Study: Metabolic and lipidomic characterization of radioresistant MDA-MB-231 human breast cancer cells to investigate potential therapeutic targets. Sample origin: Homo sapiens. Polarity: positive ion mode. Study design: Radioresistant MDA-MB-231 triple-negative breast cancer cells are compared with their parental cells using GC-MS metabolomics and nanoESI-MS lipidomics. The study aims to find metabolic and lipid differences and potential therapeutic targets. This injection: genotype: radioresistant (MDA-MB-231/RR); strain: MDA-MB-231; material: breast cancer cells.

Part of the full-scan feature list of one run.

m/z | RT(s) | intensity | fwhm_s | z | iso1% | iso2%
685.2 | 38 | 2.3e4 | 1 | - | - | -
984.8 | 38 | 2.2e4 | 3 | - | - | -
1039.1 | 38 | 2.0e4 | 4 | 1 | 85 | -
1168.2 | 38 | 2.0e4 | 3 | - | - | -
565.3 | 38 | 2.0e4 | 1 | - | - | -
820.1 | 39 | 4.0e4 | 2 | - | - | -
507.2 | 39 | 3.5e4 | 2 | - | - | -
1013.9 | 39 | 2.4e4 | 1 | - | - | -
813.7 | 39 | 2.2e4 | 10 | - | - | -
776.7 | 39 | 2.1e4 | 2 | - | - | -
816.7 | 39 | 3.8e4 | 8 | - | - | -
596.2 | 39 | 3.2e4 | 9 | - | - | -
684.1 | 39 | 3.0e4 | 2 | - | - | -
796.3 | 39 | 2.4e4 | 7 | - | - | -
504.7 | 39 | 2.3e4 | 5 | - | - | -
721.6 | 39 | 2.2e4 | 2 | - | - | -
783.5 | 39 | 2.2e4 | 11 | - | - | -
828.4 | 39 | 2.1e4 | 4 | - | - | -
592.5 | 39 | 4.0e4 | 7 | - | - | -
611.8 | 39 | 3.2e4 | 7 | - | - | -
1088.1 | 39 | 2.1e4 | 2 | - | - | -
795.0 | 39 | 2.0e4 | 14 | - | - | -
817.9 | 39 | 4.2e4 | 16 | - | - | -
704.5 | 39 | 2.9e4 | 8 | - | - | -
796.1 | 39 | 2.6e4 | 4 | - | - | -
810.7 | 39 | 2.3e4 | 3 | - | - | -
579.1 | 39 | 3.8e4 | 5 | - | - | -
614.3 | 39 | 2.8e4 | 2 | - | - | -
564.3 | 39 | 2.3e4 | 4 | - | - | -
1009.1 | 39 | 4.3e4 | 4 | - | - | -
580.9 | 39 | 2.5e4 | 6 | - | - | -
826.4 | 39 | 2.3e4 | 2 | - | - | -
985.6 | 39 | 2.2e4 | 3 | - | - | -
640.7 | 39 | 2.2e4 | 2 | - | - | -
805.0 | 39 | 3.7e4 | 4 | - | - | -
616.2 | 39 | 2.2e4 | 7 | - | - | -
1033.3 | 39 | 2.1e4 | 5 | - | - | -
688.3 | 39 | 2.0e4 | 5 | - | - | -
643.0 | 40 | 3.2e4 | 1 | - | - | -
776.1 | 40 | 2.9e4 | 7 | - | - | -
733.6 | 40 | 2.9e4 | 4 | - | - | -
808.6 | 40 | 2.9e4 | 9 | - | - | -
894.6 | 40 | 2.5e4 | 7 | - | - | -
563.2 | 40 | 3.7e4 | 8 | - | - | -
594.1 | 40 | 2.9e4 | 1 | - | - | -
836.9 | 40 | 2.8e4 | 4 | 1 | 54 | -
831.3 | 40 | 2.4e4 | 9 | - | - | -
641.4 | 40 | 2.1e4 | 3 | - | - | -
677.2 | 40 | 2.0e4 | 2 | - | - | -
793.3 | 40 | 2.0e4 | 7 | - | - | -
612.9 | 40 | 3.2e4 | 10 | - | - | -
782.6 | 40 | 2.8e4 | 4 | - | - | -
1043.3 | 40 | 2.2e4 | 4 | - | - | -
1034.1 | 40 | 2.1e4 | 2 | - | - | -
706.5 | 40 | 2.1e4 | 10 | - | - | -
705.3 | 40 | 2.1e4 | 10 | - | - | -
1071.5 | 40 | 2.0e4 | 1 | - | - | -
763.0 | 40 | 2.0e4 | 1 | - | - | -
718.5 | 40 | 2.0e4 | 3 | - | - | -
834.5 | 40 | 2.8e4 | 14 | - | - | -
806.5 | 40 | 2.2e4 | 3 | - | - | -
840.4 | 40 | 2.2e4 | 1 | - | - | -
777.0 | 40 | 2.2e4 | 5 | - | - | -
794.4 | 40 | 2.1e4 | 9 | - | - | -
608.4 | 40 | 4.2e4 | 7 | - | - | -
1014.3 | 40 | 3.9e4 | 8 | - | - | -
782.6 | 40 | 2.8e4 | 8 | - | - | -
579.5 | 40 | 2.7e4 | 4 | - | - | -
1038.6 | 40 | 2.5e4 | 6 | 1 | 96 | -
670.7 | 40 | 2.1e4 | 3 | - | - | -
1035.4 | 40 | 3.0e4 | 3 | - | - | -
805.5 | 40 | 2.5e4 | 1 | - | - | -
596.9 | 40 | 2.4e4 | 8 | - | - | -
821.4 | 40 | 2.1e4 | 2 | - | - | -
593.1 | 40 | 4.2e4 | 14 | - | - | -
720.6 | 40 | 3.8e4 | 1 | - | - | -
746.6 | 40 | 3.1e4 | 9 | - | - | -
687.5 | 40 | 3.0e4 | 3 | - | - | -
825.2 | 40 | 2.9e4 | 4 | - | - | -
742.4 | 40 | 2.7e4 | 2 | - | - | -
748.2 | 40 | 2.6e4 | 6 | - | - | -
537.3 | 40 | 2.5e4 | 2 | - | - | -
582.7 | 40 | 2.3e4 | 4 | - | - | -
848.4 | 40 | 2.1e4 | 3 | - | - | -
768.5 | 40 | 2.5e4 | 2 | - | - | -
686.1 | 40 | 2.5e4 | 8 | - | - | -
523.0 | 40 | 2.1e4 | 5 | - | - | -
1020.1 | 40 | 2.1e4 | 4 | - | - | -
1056.4 | 40 | 2.1e4 | 1 | - | - | -
774.3 | 41 | 2.8e4 | 6 | - | - | -
895.0 | 41 | 2.7e4 | 5 | - | - | -
776.4 | 41 | 2.4e4 | 7 | - | - | -
806.2 | 41 | 2.3e4 | 11 | - | - | -
629.2 | 41 | 2.2e4 | 6 | - | - | -
627.9 | 41 | 2.1e4 | 4 | - | - | -
784.5 | 41 | 3.4e4 | 2 | - | - | -
590.8 | 41 | 2.8e4 | 7 | - | - | -
721.2 | 41 | 2.8e4 | 6 | 1 | 59 | -
485.1 | 41 | 2.5e4 | 4 | - | - | -
772.9 | 41 | 2.5e4 | 13 | 1 | 72 | -
